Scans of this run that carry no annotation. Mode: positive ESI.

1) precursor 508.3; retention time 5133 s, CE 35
m/z | 490.4 | 184.1 | 388.4 | 389.6 | 448.4
Rel. Int. | 100 | 37 | 15 | 6 | 1

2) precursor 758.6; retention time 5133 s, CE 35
m/z | 739.8 | 717.0 | 481.5 | 304.0 | 711.8 | 698.0 | 705.2 | 377.5 | 311.4 | 727.1 | 569.7 | 723.4 | 596.2 | 640.6
Rel. Int. | 100 | 67 | 59 | 54 | 49 | 49 | 47 | 37 | 37 | 37 | 37 | 35 | 35 | 34

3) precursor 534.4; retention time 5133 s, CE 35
m/z | 516.4 | 184.0 | 473.3 | 460.3 | 517.3 | 324.5 | 491.1 | 476.0 | 488.3 | 489.8 | 420.5 | 382.0 | 410.7 | 418.5
Rel. Int. | 100 | 84 | 8 | 7 | 4 | 4 | 3 | 3 | 3 | 3 | 3 | 3 | 3 | 2

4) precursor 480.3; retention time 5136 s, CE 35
m/z | 462.3 | 339.4 | 419.3 | 308.4 | 265.3
Rel. Int. | 100 | 75 | 9 | 3 | 1

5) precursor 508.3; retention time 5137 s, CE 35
m/z | 490.5 | 184.0 | 388.5 | 389.5 | 450.5 | 434.2 | 499.4
Rel. Int. | 100 | 36 | 15 | 5 | 2 | 2 | 1

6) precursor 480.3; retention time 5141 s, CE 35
m/z | 462.2 | 339.3 | 419.2 | 308.3 | 265.2
Rel. Int. | 100 | 78 | 7 | 2 | 1

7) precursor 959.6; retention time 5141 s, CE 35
m/z | 480.2 | 941.8 | 480.8 | 681.4 | 710.4 | 559.4 | 462.3 | 941.0 | 861.6 | 367.3 | 339.5 | 924.2 | 797.1 | 787.4
Rel. Int. | 100 | 28 | 21 | 19 | 17 | 16 | 16 | 15 | 13 | 12 | 12 | 11 | 11 | 9

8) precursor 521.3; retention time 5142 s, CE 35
m/z | 503.4 | 184.0 | 502.5 | 185.1 | 461.2 | 402.5 | 459.6 | 447.2 | 405.1
Rel. Int. | 100 | 29 | 11 | 8 | 2 | 2 | 2 | 2 | 1

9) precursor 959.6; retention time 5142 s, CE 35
m/z | 480.3 | 339.4 | 481.4 | 904.2 | 841.4 | 797.7 | 462.3 | 701.6 | 419.4 | 605.7 | 470.3 | 642.6 | 941.0 | 939.0
Rel. Int. | 100 | 24 | 18 | 16 | 10 | 9 | 9 | 8 | 6 | 6 | 6 | 6 | 5 | 5

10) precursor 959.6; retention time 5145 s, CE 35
m/z | 480.2 | 767.0 | 339.4 | 517.2 | 809.5 | 462.1 | 941.0 | 913.6 | 797.3 | 435.4 | 705.7 | 531.3 | 710.6 | 681.2
Rel. Int. | 100 | 19 | 13 | 13 | 11 | 11 | 9 | 8 | 7 | 6 | 6 | 6 | 5 | 5

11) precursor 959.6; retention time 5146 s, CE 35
m/z | 480.2 | 481.3 | 339.3 | 462.2 | 340.3 | 899.7 | 830.1 | 367.2 | 629.7 | 563.5 | 708.8 | 653.4 | 822.6 | 930.4
Rel. Int. | 100 | 20 | 18 | 15 | 13 | 6 | 5 | 4 | 4 | 3 | 3 | 3 | 3 | 3

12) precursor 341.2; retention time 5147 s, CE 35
m/z | 323.2 | 247.2 | 135.0 | 121.0 | 305.3 | 245.2 | 299.3 | 231.1 | 109.0 | 173.1 | 157.0 | 149.0 | 183.1 | 295.3
Rel. Int. | 100 | 8 | 5 | 5 | 5 | 3 | 3 | 3 | 2 | 2 | 2 | 2 | 2 | 2

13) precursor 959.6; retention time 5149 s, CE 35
m/z | 480.3 | 462.5 | 339.2 | 409.3 | 940.9 | 622.6 | 685.5 | 683.5 | 593.7 | 942.5 | 829.9 | 753.7 | 903.2 | 712.8
Rel. Int. | 100 | 33 | 11 | 6 | 5 | 4 | 3 | 3 | 3 | 3 | 3 | 3 | 2 | 2

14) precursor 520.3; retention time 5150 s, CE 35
m/z | 502.4 | 184.1
Rel. Int. | 100 | 39

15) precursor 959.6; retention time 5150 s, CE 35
m/z | 480.2 | 462.3 | 339.4 | 481.3 | 733.9 | 942.1 | 933.2 | 463.3 | 549.3 | 838.7 | 340.5 | 914.3 | 607.5 | 886.2
Rel. Int. | 100 | 14 | 13 | 10 | 5 | 4 | 3 | 3 | 3 | 3 | 2 | 2 | 2 | 2

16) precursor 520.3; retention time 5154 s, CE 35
m/z | 502.5 | 184.1
Rel. Int. | 100 | 36

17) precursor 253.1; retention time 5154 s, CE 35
m/z | 151.0 | 235.1 | 253.1 | 127.0 | 225.1 | 207.0 | 217.2 | 128.9 | 238.1 | 193.1 | 108.8 | 197.1 | 195.1 | 211.1
Rel. Int. | 100 | 84 | 33 | 26 | 21 | 21 | 15 | 15 | 14 | 11 | 10 | 9 | 9 | 7

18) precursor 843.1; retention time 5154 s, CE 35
m/z | 567.2 | 283.5 | 677.0 | 753.5 | 380.3 | 641.4 | 495.5 | 583.0 | 383.4 | 536.2 | 550.4 | 255.1 | 454.5 | 297.4
Rel. Int. | 100 | 94 | 93 | 91 | 90 | 82 | 78 | 76 | 72 | 70 | 67 | 64 | 64 | 62

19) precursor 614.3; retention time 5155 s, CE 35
m/z | 578.5 | 572.4 | 596.4 | 513.9 | 525.5 | 465.1 | 462.1 | 311.3 | 538.0 | 509.3 | 309.3 | 599.7 | 469.7 | 262.0
Rel. Int. | 100 | 88 | 82 | 50 | 48 | 42 | 39 | 37 | 36 | 32 | 32 | 29 | 29 | 28

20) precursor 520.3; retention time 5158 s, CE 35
m/z | 502.4 | 184.0 | 489.4 | 459.2
Rel. Int. | 100 | 30 | 1 | 1

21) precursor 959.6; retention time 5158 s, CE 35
m/z | 480.3 | 481.3 | 339.4 | 482.2 | 463.3 | 863.7 | 671.5 | 301.1 | 462.1 | 835.5 | 942.8 | 917.5 | 943.4 | 844.5
Rel. Int. | 100 | 80 | 28 | 25 | 22 | 14 | 13 | 10 | 10 | 8 | 8 | 7 | 7 | 7

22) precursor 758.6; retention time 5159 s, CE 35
m/z | 727.3 | 382.8 | 693.1 | 525.3 | 409.7 | 578.2 | 723.0 | 631.2 | 253.2 | 557.4 | 697.2 | 502.5 | 670.7 | 496.4
Rel. Int. | 100 | 79 | 71 | 51 | 49 | 45 | 41 | 39 | 37 | 37 | 36 | 36 | 32 | 31

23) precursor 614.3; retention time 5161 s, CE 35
m/z | 572.2 | 596.4 | 573.1 | 581.7 | 311.3 | 595.3 | 542.6 | 586.5 | 310.3 | 327.4 | 376.2 | 381.3 | 189.3 | 555.4
Rel. Int. | 100 | 91 | 81 | 60 | 58 | 51 | 38 | 36 | 25 | 25 | 25 | 24 | 24 | 24

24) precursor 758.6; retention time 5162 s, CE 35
m/z | 628.1 | 727.7 | 740.5 | 502.6 | 741.3 | 626.2 | 585.9 | 631.9 | 726.0 | 723.5 | 389.4 | 337.1 | 648.2 | 555.3
Rel. Int. | 100 | 84 | 83 | 59 | 54 | 46 | 45 | 43 | 39 | 39 | 38 | 34 | 32 | 32

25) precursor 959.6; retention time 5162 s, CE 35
m/z | 480.4 | 481.4 | 482.2 | 927.5 | 925.3 | 339.2 | 462.4 | 507.6 | 487.3 | 945.4 | 930.4 | 491.3 | 597.8 | 775.5
Rel. Int. | 100 | 80 | 43 | 27 | 27 | 26 | 26 | 23 | 19 | 19 | 15 | 15 | 13 | 11

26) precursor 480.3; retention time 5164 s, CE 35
m/z | 462.2 | 339.3 | 419.2 | 308.5 | 265.1
Rel. Int. | 100 | 71 | 8 | 2 | 2

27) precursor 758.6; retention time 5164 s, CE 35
m/z | 727.9 | 699.0 | 429.1 | 724.2 | 739.8 | 477.3 | 636.8 | 382.4 | 627.9 | 697.7 | 702.7 | 271.0 | 535.3 | 491.2
Rel. Int. | 100 | 100 | 98 | 81 | 78 | 66 | 63 | 62 | 53 | 52 | 45 | 44 | 44 | 44

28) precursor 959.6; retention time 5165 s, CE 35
m/z | 480.2 | 463.2 | 937.5 | 943.4 | 798.5 | 591.3 | 714.9 | 869.9 | 340.3 | 593.4 | 603.2 | 482.4 | 389.2 | 762.7
Rel. Int. | 100 | 95 | 72 | 65 | 60 | 50 | 45 | 36 | 34 | 34 | 32 | 32 | 29 | 29

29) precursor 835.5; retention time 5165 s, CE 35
m/z | 789.4 | 817.4 | 559.8 | 774.0 | 816.5 | 507.5 | 788.8 | 792.7 | 791.4 | 787.7 | 385.5 | 589.4 | 591.4 | 523.4
Rel. Int. | 100 | 97 | 95 | 91 | 82 | 76 | 65 | 57 | 54 | 53 | 53 | 51 | 49 | 47

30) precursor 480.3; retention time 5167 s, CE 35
m/z | 462.2 | 339.4 | 419.2 | 308.4
Rel. Int. | 100 | 77 | 10 | 3

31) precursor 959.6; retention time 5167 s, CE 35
m/z | 481.1 | 480.3 | 942.9 | 449.4 | 339.4 | 902.5 | 427.4 | 897.3 | 710.1 | 463.5 | 794.5 | 425.2 | 636.2 | 816.5
Rel. Int. | 100 | 71 | 50 | 21 | 18 | 18 | 18 | 16 | 15 | 14 | 14 | 13 | 12 | 12

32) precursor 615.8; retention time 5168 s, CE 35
m/z | 557.1 | 598.6 | 597.8 | 527.5 | 454.7 | 569.5 | 499.5 | 453.2 | 555.6 | 267.4 | 193.0 | 325.2 | 195.2 | 540.7
Rel. Int. | 100 | 75 | 70 | 44 | 42 | 33 | 29 | 27 | 26 | 26 | 26 | 25 | 24 | 24

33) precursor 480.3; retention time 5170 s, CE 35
m/z | 462.2 | 339.3 | 419.2 | 308.4
Rel. Int. | 100 | 78 | 7 | 2

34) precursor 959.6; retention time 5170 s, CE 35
m/z | 480.4 | 339.3 | 813.2 | 462.1 | 925.4 | 941.4 | 399.6 | 807.6 | 546.2 | 423.2 | 815.7 | 551.4 | 898.5 | 621.2
Rel. Int. | 100 | 15 | 8 | 8 | 5 | 4 | 4 | 4 | 4 | 3 | 3 | 3 | 3 | 3

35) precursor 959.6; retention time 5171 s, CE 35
m/z | 480.3 | 481.4 | 462.2 | 339.3 | 463.2 | 914.1 | 924.7 | 885.6 | 419.4 | 941.4 | 549.5 | 858.5 | 415.5 | 679.2
Rel. Int. | 100 | 19 | 19 | 13 | 9 | 6 | 4 | 4 | 4 | 3 | 2 | 2 | 2 | 2

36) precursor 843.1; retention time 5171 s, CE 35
m/z | 389.8 | 347.1 | 300.4 | 618.4 | 784.6 | 436.9 | 781.4 | 824.8 | 326.0 | 495.5 | 801.7 | 712.6 | 401.4 | 768.7
Rel. Int. | 100 | 64 | 62 | 56 | 55 | 55 | 52 | 50 | 43 | 42 | 42 | 38 | 34 | 33

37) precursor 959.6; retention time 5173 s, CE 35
m/z | 480.2 | 339.4 | 462.4 | 927.9 | 941.0 | 883.5 | 542.5 | 441.3 | 901.9 | 627.6 | 308.0 | 499.1 | 470.5 | 699.6
Rel. Int. | 100 | 44 | 35 | 17 | 16 | 13 | 9 | 9 | 9 | 9 | 8 | 8 | 8 | 6

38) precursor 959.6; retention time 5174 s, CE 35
m/z | 480.2 | 339.2 | 850.1 | 462.2 | 842.1 | 481.2 | 942.4 | 899.3 | 685.6 | 678.9 | 832.4 | 741.3 | 340.4 | 616.3
Rel. Int. | 100 | 23 | 12 | 10 | 9 | 9 | 8 | 7 | 7 | 7 | 6 | 5 | 5 | 5

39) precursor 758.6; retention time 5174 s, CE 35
m/z | 740.3 | 727.6 | 429.2 | 728.4 | 457.4 | 382.4 | 627.9 | 683.6 | 580.0 | 699.6 | 732.0 | 320.4 | 502.3 | 535.0
Rel. Int. | 100 | 88 | 39 | 33 | 31 | 23 | 23 | 22 | 22 | 21 | 21 | 20 | 18 | 18

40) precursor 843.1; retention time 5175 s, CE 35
m/z | 824.2 | 825.1 | 635.2 | 639.8 | 623.7 | 449.4 | 544.2 | 693.5 | 498.6 | 341.0 | 596.4 | 594.6 | 561.4 | 523.1
Rel. Int. | 100 | 74 | 67 | 57 | 57 | 53 | 50 | 44 | 44 | 44 | 42 | 41 | 40 | 38

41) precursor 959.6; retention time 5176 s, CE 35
m/z | 480.3 | 868.8 | 462.2 | 393.5 | 871.7 | 430.9 | 829.1 | 339.3 | 867.6 | 916.2 | 678.6 | 440.6 | 697.5 | 807.8
Rel. Int. | 100 | 31 | 24 | 17 | 15 | 14 | 13 | 10 | 8 | 7 | 6 | 6 | 6 | 5

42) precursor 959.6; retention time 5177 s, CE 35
m/z | 481.2 | 480.3 | 942.3 | 463.3 | 340.2 | 905.4 | 946.2 | 899.6 | 862.3 | 622.7 | 855.3 | 923.7 | 634.1 | 462.4
Rel. Int. | 100 | 96 | 46 | 24 | 24 | 15 | 14 | 13 | 13 | 13 | 13 | 12 | 9 | 8

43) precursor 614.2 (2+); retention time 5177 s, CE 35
m/z | 597.1 | 572.3 | 596.2 | 573.4 | 404.5 | 581.8 | 510.5 | 547.4 | 197.2 | 579.0 | 570.5 | 326.2 | 595.5 | 587.5
Rel. Int. | 100 | 65 | 65 | 54 | 46 | 38 | 36 | 35 | 35 | 32 | 29 | 29 | 27 | 26

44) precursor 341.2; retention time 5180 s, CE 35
m/z | 323.3 | 247.3 | 305.3 | 121.0 | 135.1 | 245.2 | 173.1 | 299.2 | 149.1 | 183.0 | 143.0 | 187.1 | 109.0 | 157.0
Rel. Int. | 100 | 8 | 5 | 5 | 4 | 3 | 3 | 3 | 2 | 2 | 2 | 2 | 2 | 2

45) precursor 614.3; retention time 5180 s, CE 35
m/z | 583.7 | 596.4 | 595.5 | 572.5 | 597.3 | 578.2 | 555.4 | 455.2 | 578.9 | 371.1 | 581.0 | 438.3 | 533.1 | 345.1
Rel. Int. | 100 | 74 | 69 | 53 | 46 | 43 | 28 | 24 | 24 | 22 | 22 | 18 | 18 | 17

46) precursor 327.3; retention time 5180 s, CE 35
m/z | 310.2 | 250.2 | 282.2 | 228.1 | 213.2 | 292.2 | 214.1 | 300.3 | 140.9 | 129.0 | 227.2 | 129.9 | 95.0 | 96.9
Rel. Int. | 100 | 9 | 6 | 5 | 5 | 5 | 4 | 3 | 3 | 3 | 3 | 2 | 2 | 2

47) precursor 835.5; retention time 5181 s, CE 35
m/z | 774.4 | 629.1 | 796.1 | 471.5 | 816.6 | 668.5 | 785.5 | 791.7 | 475.3 | 489.2 | 835.9 | 792.7 | 563.3 | 794.1
Rel. Int. | 100 | 92 | 76 | 71 | 70 | 68 | 68 | 67 | 66 | 64 | 63 | 62 | 60 | 57

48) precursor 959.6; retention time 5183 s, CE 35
m/z | 339.4 | 480.4 | 942.4 | 931.3 | 521.2 | 475.5 | 715.5 | 607.3 | 539.5 | 502.2 | 669.2 | 589.6 | 418.8 | 515.4
Rel. Int. | 100 | 61 | 54 | 53 | 50 | 38 | 36 | 27 | 24 | 23 | 23 | 22 | 20 | 20

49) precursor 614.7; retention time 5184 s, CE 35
m/z | 596.4 | 572.2 | 573.3 | 597.6 | 557.4 | 555.0 | 578.5 | 425.5 | 526.8 | 301.1 | 501.3 | 209.0 | 337.4 | 237.2
Rel. Int. | 100 | 69 | 68 | 53 | 45 | 26 | 24 | 21 | 21 | 20 | 19 | 18 | 17 | 16

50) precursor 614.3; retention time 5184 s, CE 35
m/z | 596.3 | 597.3 | 420.5 | 573.4 | 572.6 | 349.8 | 568.3 | 491.0 | 525.5 | 355.2 | 533.1 | 412.1 | 539.4 | 571.4
Rel. Int. | 100 | 35 | 28 | 26 | 21 | 18 | 14 | 14 | 13 | 12 | 12 | 12 | 12 | 12

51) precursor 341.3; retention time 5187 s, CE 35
m/z | 323.3 | 247.2 | 135.0 | 120.9 | 305.2 | 148.9 | 245.1 | 187.0 | 299.2 | 173.0 | 156.9 | 107.0 | 109.0 | 169.1
Rel. Int. | 100 | 8 | 7 | 6 | 4 | 4 | 3 | 3 | 3 | 2 | 2 | 2 | 2 | 2

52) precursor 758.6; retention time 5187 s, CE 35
m/z | 740.1 | 492.4 | 626.5 | 741.7 | 429.6 | 610.2 | 264.9 | 740.7 | 538.4 | 496.3 | 713.9 | 724.6 | 403.7 | 651.5
Rel. Int. | 100 | 44 | 31 | 26 | 26 | 25 | 22 | 20 | 19 | 19 | 19 | 17 | 17 | 17

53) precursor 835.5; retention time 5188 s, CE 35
m/z | 817.6 | 705.2 | 811.5 | 719.3 | 596.5 | 575.5 | 782.2 | 425.3 | 731.5 | 708.2 | 541.3 | 791.7 | 515.1 | 636.3
Rel. Int. | 100 | 35 | 34 | 31 | 31 | 29 | 28 | 27 | 26 | 26 | 26 | 24 | 24 | 23

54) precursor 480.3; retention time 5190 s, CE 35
m/z | 462.2 | 339.4 | 419.2 | 265.3 | 308.2
Rel. Int. | 100 | 90 | 7 | 2 | 2

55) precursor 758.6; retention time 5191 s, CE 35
m/z | 740.4 | 684.4 | 705.2 | 496.5 | 677.4 | 544.1 | 397.1 | 712.3 | 741.4 | 759.0 | 697.3 | 624.6 | 409.3 | 311.3
Rel. Int. | 100 | 30 | 29 | 25 | 22 | 22 | 21 | 17 | 16 | 16 | 16 | 16 | 15 | 15

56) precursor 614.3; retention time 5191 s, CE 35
m/z | 579.4 | 573.1 | 596.7 | 572.4 | 535.8 | 555.4 | 540.4 | 532.4 | 343.6 | 365.2 | 323.0 | 310.2 | 571.7 | 565.9
Rel. Int. | 100 | 92 | 78 | 74 | 72 | 71 | 61 | 53 | 53 | 47 | 45 | 44 | 43 | 40

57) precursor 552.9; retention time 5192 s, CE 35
m/z | 534.4 | 535.4 | 506.3 | 291.5 | 478.0 | 435.5 | 432.4 | 503.1 | 492.5 | 493.7 | 463.4 | 501.1 | 515.8 | 337.5
Rel. Int. | 100 | 87 | 35 | 31 | 31 | 30 | 29 | 27 | 23 | 22 | 22 | 21 | 21 | 20

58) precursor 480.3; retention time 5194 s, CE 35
m/z | 462.2 | 339.4 | 419.2 | 308.3 | 420.5 | 444.3
Rel. Int. | 100 | 87 | 9 | 3 | 1 | 1

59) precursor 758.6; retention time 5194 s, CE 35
m/z | 281.0 | 740.5 | 711.4 | 568.4 | 416.1 | 450.3 | 448.4 | 534.1 | 531.0 | 722.9 | 453.5 | 300.5 | 491.1 | 255.4
Rel. Int. | 100 | 90 | 82 | 66 | 62 | 50 | 46 | 40 | 39 | 39 | 37 | 35 | 34 | 33

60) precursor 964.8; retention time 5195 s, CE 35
m/z | 634.0 | 886.3 | 892.6 | 612.2 | 593.8 | 582.2 | 293.0 | 469.1 | 825.3 | 508.2 | 783.3 | 732.5 | 591.3 | 532.1
Rel. Int. | 100 | 86 | 81 | 64 | 60 | 41 | 37 | 36 | 36 | 36 | 35 | 34 | 30 | 29

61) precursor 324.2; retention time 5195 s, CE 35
m/z | 268.2 | 212.0 | 306.2
Rel. Int. | 100 | 4 | 1

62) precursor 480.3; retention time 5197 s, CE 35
m/z | 462.3 | 339.3 | 419.2 | 308.4 | 418.6 | 448.5
Rel. Int. | 100 | 78 | 4 | 2 | 2 | 1

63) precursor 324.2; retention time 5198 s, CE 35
m/z | 268.1 | 212.1 | 306.3
Rel. Int. | 100 | 4 | 2

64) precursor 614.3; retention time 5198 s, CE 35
m/z | 595.8 | 597.4 | 572.3 | 579.1 | 375.4 | 555.3 | 596.6 | 582.8 | 550.9 | 540.8 | 561.0 | 554.3 | 580.0 | 358.8
Rel. Int. | 100 | 99 | 91 | 78 | 67 | 59 | 53 | 43 | 42 | 37 | 31 | 29 | 28 | 28

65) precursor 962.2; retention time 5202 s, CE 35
m/z | 401.4 | 789.2 | 934.3 | 757.7 | 943.2 | 888.6 | 377.4 | 627.3 | 493.5 | 887.1 | 799.5 | 517.3 | 682.3 | 803.0
Rel. Int. | 100 | 57 | 53 | 45 | 43 | 42 | 33 | 31 | 28 | 28 | 27 | 26 | 25 | 25

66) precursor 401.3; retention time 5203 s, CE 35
m/z | 335.2 | 239.1 | 383.1 | 150.9 | 311.1 | 126.9 | 385.0 | 201.1 | 392.1 | 341.2 | 319.9 | 327.2 | 123.1 | 132.9
Rel. Int. | 100 | 33 | 26 | 18 | 16 | 10 | 9 | 8 | 8 | 8 | 7 | 6 | 6 | 6

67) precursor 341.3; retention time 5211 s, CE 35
m/z | 323.3 | 247.1 | 135.0 | 305.3 | 120.9 | 299.2 | 109.0 | 173.1 | 245.2 | 149.1 | 157.0 | 143.0 | 313.3 | 205.2
Rel. Int. | 100 | 8 | 5 | 5 | 4 | 3 | 3 | 3 | 2 | 2 | 2 | 2 | 2 | 2

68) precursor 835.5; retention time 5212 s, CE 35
m/z | 817.5 | 789.3 | 816.7 | 800.9 | 414.9 | 775.7 | 680.8 | 651.6 | 811.4 | 790.8 | 457.2 | 705.6 | 746.4 | 655.5
Rel. Int. | 100 | 90 | 73 | 68 | 58 | 53 | 53 | 48 | 47 | 39 | 33 | 32 | 31 | 29

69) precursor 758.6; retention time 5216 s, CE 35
m/z | 502.6 | 722.3 | 740.3 | 341.1 | 627.5 | 645.5 | 739.3 | 447.8 | 698.3 | 624.6 | 722.9 | 648.5 | 438.4 | 267.4
Rel. Int. | 100 | 86 | 78 | 64 | 63 | 55 | 50 | 45 | 45 | 44 | 41 | 37 | 33 | 32

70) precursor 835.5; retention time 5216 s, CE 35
m/z | 647.5 | 679.0 | 817.4 | 635.2 | 605.3 | 569.4 | 763.7 | 353.4 | 789.3 | 673.6 | 297.0 | 737.8 | 621.6 | 311.2
Rel. Int. | 100 | 95 | 87 | 82 | 62 | 58 | 54 | 53 | 53 | 52 | 48 | 47 | 45 | 42

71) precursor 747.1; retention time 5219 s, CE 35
m/z | 728.5 | 672.4 | 584.0 | 350.2 | 294.3 | 533.4 | 729.6 | 617.4 | 558.3 | 732.1 | 319.3 | 555.4 | 682.9 | 602.3
Rel. Int. | 100 | 57 | 36 | 34 | 33 | 32 | 29 | 28 | 26 | 24 | 24 | 23 | 23 | 23

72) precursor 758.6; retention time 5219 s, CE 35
m/z | 671.9 | 739.7 | 596.2 | 409.7 | 740.5 | 715.9 | 630.4 | 484.5 | 706.8 | 704.5 | 415.1 | 489.3 | 398.2 | 570.5
Rel. Int. | 100 | 84 | 77 | 70 | 69 | 57 | 55 | 43 | 40 | 39 | 33 | 31 | 31 | 31

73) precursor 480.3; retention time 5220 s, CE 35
m/z | 339.3 | 462.2 | 418.8 | 421.6 | 353.3 | 392.1 | 434.6 | 462.8 | 360.0 | 435.4 | 350.5 | 449.1 | 224.0 | 183.9
Rel. Int. | 100 | 97 | 7 | 5 | 5 | 4 | 4 | 3 | 3 | 3 | 3 | 3 | 2 | 2

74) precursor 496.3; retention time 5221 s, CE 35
m/z | 184.0 | 479.5 | 185.0 | 478.6 | 439.4 | 437.1 | 351.3 | 423.4 | 469.5 | 375.5 | 409.3 | 496.5 | 379.1 | 354.9
Rel. Int. | 100 | 76 | 19 | 16 | 4 | 3 | 2 | 2 | 2 | 2 | 2 | 1 | 1 | 1

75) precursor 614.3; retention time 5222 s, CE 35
m/z | 572.2 | 596.4 | 597.4 | 579.3 | 573.1 | 465.1 | 595.8 | 578.5 | 581.6 | 472.0 | 367.3 | 435.3 | 516.4 | 379.3
Rel. Int. | 100 | 80 | 49 | 48 | 47 | 44 | 44 | 34 | 30 | 26 | 26 | 25 | 24 | 24

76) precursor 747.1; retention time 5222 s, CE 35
m/z | 728.3 | 688.8 | 700.8 | 659.2 | 397.5 | 729.7 | 320.4 | 419.4 | 465.0 | 313.5 | 561.2 | 724.1 | 589.4 | 710.4
Rel. Int. | 100 | 52 | 38 | 31 | 29 | 28 | 23 | 23 | 20 | 20 | 20 | 20 | 18 | 18

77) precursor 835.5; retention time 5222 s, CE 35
m/z | 817.4 | 803.1 | 825.8 | 627.7 | 634.9 | 539.2 | 557.6 | 719.2 | 761.5 | 669.7 | 429.3 | 280.8 | 635.5 | 645.5
Rel. Int. | 100 | 31 | 29 | 28 | 28 | 28 | 24 | 23 | 22 | 21 | 20 | 20 | 18 | 18

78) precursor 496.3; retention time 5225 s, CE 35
m/z | 184.0 | 479.5 | 478.4 | 185.0 | 309.2 | 237.1 | 465.6 | 480.5 | 335.1 | 439.1 | 325.2 | 381.5 | 351.3 | 435.2
Rel. Int. | 100 | 74 | 35 | 29 | 4 | 3 | 2 | 2 | 2 | 2 | 2 | 2 | 2 | 2

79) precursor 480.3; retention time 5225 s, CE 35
m/z | 462.2 | 339.3 | 420.3 | 392.3 | 463.6 | 349.5 | 419.4 | 305.3 | 465.8 | 431.9 | 406.4 | 430.3 | 383.3 | 331.4
Rel. Int. | 100 | 76 | 9 | 9 | 9 | 6 | 5 | 5 | 5 | 4 | 4 | 3 | 3 | 3

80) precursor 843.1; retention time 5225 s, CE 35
m/z | 824.9 | 815.2 | 579.4 | 533.4 | 653.3 | 825.7 | 754.6 | 796.7 | 819.6 | 624.7 | 486.2 | 739.4 | 642.7 | 679.1
Rel. Int. | 100 | 88 | 82 | 80 | 46 | 41 | 39 | 39 | 35 | 32 | 31 | 31 | 29 | 29

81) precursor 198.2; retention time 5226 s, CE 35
m/z | 82.9 | 96.9 | 120.9 | 92.9 | 111.0 | 80.9 | 107.0 | 68.9 | 94.9 | 180.0 | 100.0 | 113.9 | 128.0 | 78.9
Rel. Int. | 100 | 77 | 64 | 62 | 59 | 54 | 53 | 51 | 48 | 39 | 34 | 28 | 27 | 26

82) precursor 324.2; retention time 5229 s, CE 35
m/z | 268.2 | 212.1 | 306.3
Rel. Int. | 100 | 4 | 2

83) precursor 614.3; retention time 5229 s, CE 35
m/z | 596.4 | 595.4 | 578.3 | 572.3 | 591.6 | 573.2 | 597.3 | 579.3 | 383.3 | 384.3 | 586.0 | 209.0 | 500.0 | 538.4
Rel. Int. | 100 | 76 | 52 | 45 | 44 | 39 | 32 | 30 | 28 | 27 | 27 | 26 | 22 | 22

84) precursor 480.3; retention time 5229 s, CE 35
m/z | 339.4 | 462.3 | 461.6 | 463.7 | 471.9 | 418.7 | 417.5 | 272.8 | 439.4 | 330.1 | 430.8 | 419.8 | 308.5 | 281.1
Rel. Int. | 100 | 75 | 16 | 8 | 8 | 8 | 7 | 6 | 6 | 5 | 5 | 5 | 4 | 3

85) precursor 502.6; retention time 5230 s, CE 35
m/z | 484.1 | 485.2 | 445.5 | 502.8 | 459.6 | 441.1 | 370.3 | 415.3 | 487.5 | 467.2 | 206.5 | 442.2 | 444.3 | 471.0
Rel. Int. | 100 | 56 | 54 | 45 | 39 | 32 | 24 | 20 | 18 | 18 | 17 | 17 | 17 | 16

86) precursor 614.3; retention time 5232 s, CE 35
m/z | 596.7 | 595.5 | 572.3 | 567.5 | 381.3 | 568.3 | 307.2 | 386.2 | 451.5 | 269.1 | 397.5 | 327.5 | 309.2 | 353.2
Rel. Int. | 100 | 97 | 55 | 31 | 30 | 26 | 23 | 23 | 21 | 21 | 21 | 21 | 20 | 20

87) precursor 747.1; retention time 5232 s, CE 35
m/z | 728.6 | 729.6 | 718.5 | 710.2 | 602.3 | 555.3 | 673.4 | 575.5 | 342.3 | 483.5 | 552.1 | 663.0 | 531.5 | 644.6
Rel. Int. | 100 | 70 | 41 | 39 | 39 | 29 | 28 | 28 | 27 | 26 | 26 | 25 | 25 | 25

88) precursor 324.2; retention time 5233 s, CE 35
m/z | 268.1 | 212.1 | 306.2
Rel. Int. | 100 | 3 | 2

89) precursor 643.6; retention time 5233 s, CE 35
m/z | 625.2 | 597.3 | 626.1 | 513.3 | 472.9 | 293.2 | 555.4 | 604.6 | 607.2 | 543.5 | 451.4 | 590.4 | 585.0 | 491.1
Rel. Int. | 100 | 21 | 20 | 20 | 19 | 14 | 13 | 12 | 12 | 11 | 11 | 11 | 11 | 11

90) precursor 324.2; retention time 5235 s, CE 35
m/z | 268.1 | 212.1 | 306.3
Rel. Int. | 100 | 3 | 2

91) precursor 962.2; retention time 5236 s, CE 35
m/z | 943.6 | 800.1 | 926.4 | 916.0 | 627.3 | 817.4 | 537.7 | 718.6 | 307.0 | 632.7 | 962.5 | 597.2 | 686.7 | 693.2
Rel. Int. | 100 | 75 | 72 | 71 | 63 | 58 | 55 | 55 | 54 | 53 | 46 | 41 | 41 | 39

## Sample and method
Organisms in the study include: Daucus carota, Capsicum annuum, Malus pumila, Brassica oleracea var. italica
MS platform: LTQ-FT (Thermo Fisher Scientific)
Sample: tissue: peeled fruit; isolate: KDRI2022_SE62_KP010; organism: Citrus unshiu
Study: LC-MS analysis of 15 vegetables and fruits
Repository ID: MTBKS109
